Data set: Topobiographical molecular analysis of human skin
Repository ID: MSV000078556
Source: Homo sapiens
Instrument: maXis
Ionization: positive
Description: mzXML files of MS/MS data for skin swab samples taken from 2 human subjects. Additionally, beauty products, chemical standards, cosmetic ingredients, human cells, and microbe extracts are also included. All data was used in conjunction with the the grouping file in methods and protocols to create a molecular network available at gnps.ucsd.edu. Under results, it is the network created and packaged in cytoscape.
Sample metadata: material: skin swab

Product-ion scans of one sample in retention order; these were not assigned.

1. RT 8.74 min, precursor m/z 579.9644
+++ (> 40 %): 568.9324,569.4359,577.4474,577.9495,578.4478
++ (10–40 %): 115.1128,117.0919,173.1529,214.1564,231.1958,233.1733,569.9360,571.4093,571.9095

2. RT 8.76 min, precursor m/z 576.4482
+++ (> 40 %): 173.1530,568.9333,569.4368,576.4478
++ (10–40 %): 115.1122,117.0901,231.1907,233.1737,269.7180,337.0971,455.3486,569.9343,571.4116,573.3887

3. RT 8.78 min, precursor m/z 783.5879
+++ (> 40 %): 780.5950,781.0934,781.5973
++ (10–40 %): 115.1126,173.1525,365.1356
+ (≤ 10 %): 116.1149,117.0913,175.1316,231.1948,232.2003,233.1754,773.0788,781.2180

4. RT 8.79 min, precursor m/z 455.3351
+++ (> 40 %): 175.0142
++ (10–40 %): 315.1718,455.3331
+ (≤ 10 %): 107.9638,112.0885,129.0038,141.1133,176.0170,184.1389,193.0211,239.1422,289.0744,327.8308,453.2682

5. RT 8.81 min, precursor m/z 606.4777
+++ (> 40 %): 606.4719
++ (10–40 %): 173.1536,597.9497,598.4618,600.4292
+ (≤ 10 %): 115.0760,115.1094,117.0887,231.1944,309.2358,405.3246,598.9550,599.0247,600.9263

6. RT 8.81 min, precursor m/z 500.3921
+++ (> 40 %): 175.0161,315.1729
++ (10–40 %): 157.0054,176.0193,193.0252,316.1811,455.3300,456.3328
+ (≤ 10 %): 141.1572,177.0894,195.0827,295.1539,366.1388,414.2843

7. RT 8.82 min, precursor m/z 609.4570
+++ (> 40 %): 606.4675,606.9696,607.4741,609.4482
++ (10–40 %): 115.1111,117.0898,173.1530,243.1725,298.7378,597.9545,598.4596,598.9687,600.4284,600.9287

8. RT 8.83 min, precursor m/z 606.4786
+++ (> 40 %): 597.9532,598.4540
++ (10–40 %): 115.1125,117.0910,173.1536,175.1334,231.1966,233.1769,298.7411,299.2442,356.7778,598.9502,600.4304,600.9322

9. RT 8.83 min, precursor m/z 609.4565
+++ (> 40 %): 606.4702,606.9697,607.4719,609.4485
++ (10–40 %): 115.1116,117.0916,173.1531,597.9540,598.4567,598.9572,600.4305,600.9360,601.4344
+ (≤ 10 %): 529.4041

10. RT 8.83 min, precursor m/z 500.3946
+++ (> 40 %): 175.0163
++ (10–40 %): 315.1741,316.1751,455.3306
+ (≤ 10 %): 105.0333,141.1122,157.0004,176.0180,177.0887,193.0227,279.9196,282.9648,362.9234,475.8009

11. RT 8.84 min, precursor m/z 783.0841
+++ (> 40 %): 780.5943,781.0945
++ (10–40 %): 115.1120,173.1533,233.1726,365.1372,366.1373
+ (≤ 10 %): 175.1293,231.1918,270.2305,385.8050,485.3326,772.0825,773.0845

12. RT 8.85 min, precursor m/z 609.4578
+++ (> 40 %): 606.4678,606.9695,607.4709
++ (10–40 %): 117.0909,173.1526,231.1934,597.9566,598.4547,598.9601,600.4350,600.9351
+ (≤ 10 %): 115.1125,233.1743,289.2390

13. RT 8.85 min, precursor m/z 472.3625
+++ (> 40 %): 175.0156
++ (10–40 %): 176.0205,315.1709,316.1770
+ (≤ 10 %): 101.0163,107.9699,175.0462,189.0953,193.0291,213.1578,303.0683,317.1629,321.2014,455.3304

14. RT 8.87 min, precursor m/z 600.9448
+++ (> 40 %): 115.1124,173.1539,231.1949,597.9536,598.4556,598.9601
++ (10–40 %): 117.0907,214.1545,233.1763,243.1756,269.7179,272.1987,298.7386,356.7820

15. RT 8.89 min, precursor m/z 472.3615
+++ (> 40 %): 175.0158
++ (10–40 %): 176.0207,193.0283,315.1722,455.3299
+ (≤ 10 %): 99.1189,100.1131,142.1651,149.0280,170.1021,189.0923,270.9713,320.8947,469.3740

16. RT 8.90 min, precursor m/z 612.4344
+++ (> 40 %): 608.9455,609.4463,609.9493
++ (10–40 %): 600.9331,610.4492
+ (≤ 10 %): 115.1114,173.1534,185.1329,214.1550,231.1946,243.1753,600.4317,601.4324,601.9349

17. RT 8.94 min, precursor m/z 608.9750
+++ (> 40 %): 606.4681,606.9688,607.4720
++ (10–40 %): 115.1123,173.1535,597.9556,598.4555,598.9575,600.4349
+ (≤ 10 %): 117.0906,231.1956,233.1771,269.7213,600.9359

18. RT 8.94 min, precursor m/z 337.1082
+++ (> 40 %): 337.1043
+ (≤ 10 %): 133.0683,204.9001,219.2087,235.0232,238.9253

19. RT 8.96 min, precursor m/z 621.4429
+++ (> 40 %): 115.1117,129.0557,151.0763,173.1536,186.1271,284.2675,313.1430,338.7408,369.9110,417.8044,478.3244,501.3668,615.3629,619.4026

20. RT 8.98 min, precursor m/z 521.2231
+++ (> 40 %): 243.1032,283.1783,383.2553,477.3069,478.3105
++ (10–40 %): 125.0668,206.9714,253.2548,321.1730,347.8466,359.1877,369.7927,478.3766,519.4540

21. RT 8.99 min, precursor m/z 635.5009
+++ (> 40 %): 115.1122,173.1507,328.2640,405.3142,626.9711,627.4796,632.4402
++ (10–40 %): 141.1123,159.1401,231.1922,337.1061,438.9865,633.4240,633.4883

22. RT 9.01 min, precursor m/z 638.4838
+++ (> 40 %): 635.4852,635.9908,636.4941
++ (10–40 %): 115.1117,117.0897,173.1561,233.1743,269.7109,298.7381,626.9772,627.4760,629.9677
+ (≤ 10 %): 251.1854,272.1976

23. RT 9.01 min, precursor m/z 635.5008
+++ (> 40 %): 173.1534,626.9777,627.4785,629.4467
++ (10–40 %): 115.1097,117.0915,174.1574,232.1923,233.1749,289.2421,365.1297,371.2449,627.9805,629.9563

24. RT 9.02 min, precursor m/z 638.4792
+++ (> 40 %): 635.4879,635.9897,636.4942
++ (10–40 %): 115.1119,117.0919,173.1539,626.9786,627.4736
+ (≤ 10 %): 231.1976,233.1728,269.7268,298.7378,629.4523,629.9541

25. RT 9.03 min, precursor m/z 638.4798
+++ (> 40 %): 635.4879,635.9910
++ (10–40 %): 173.1537,626.9769,627.4769,627.9756,636.4918
+ (≤ 10 %): 115.1110,117.0906,175.1332,231.1964,233.1762,269.7180,629.4507

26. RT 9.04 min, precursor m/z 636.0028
+++ (> 40 %): 115.1121,173.1529,626.9791,627.4794,627.9806
++ (10–40 %): 117.0923,175.1319,231.1926,233.1733,269.7189,327.7607,629.4584,629.9507,634.4536

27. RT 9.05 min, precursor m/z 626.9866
+++ (> 40 %): 115.1110,173.1531,231.1938,269.7195,298.7370
++ (10–40 %): 117.0900,233.1760,234.1731,243.1714,289.2375,291.2201,327.7562,347.2869,425.3072

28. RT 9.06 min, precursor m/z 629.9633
+++ (> 40 %): 115.1116,173.1529,626.9733,627.4788,627.9778
++ (10–40 %): 117.0919,231.1969,243.1723,269.7200,272.1993,298.7394,299.7337,301.2203,327.7620

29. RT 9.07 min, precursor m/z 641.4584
+++ (> 40 %): 637.9672,638.4682,638.9689
++ (10–40 %): 639.4717
+ (≤ 10 %): 115.1101,117.0907,173.1527,214.1544,231.1959,243.1771,429.2813,629.4470,629.9496,630.4581

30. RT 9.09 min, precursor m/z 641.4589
+++ (> 40 %): 637.9674,638.4691,638.9700
++ (10–40 %): 639.4714
+ (≤ 10 %): 115.1125,173.1540,174.1579,214.1554,243.1769,272.1980,301.2172,629.4539,629.9577,630.4606
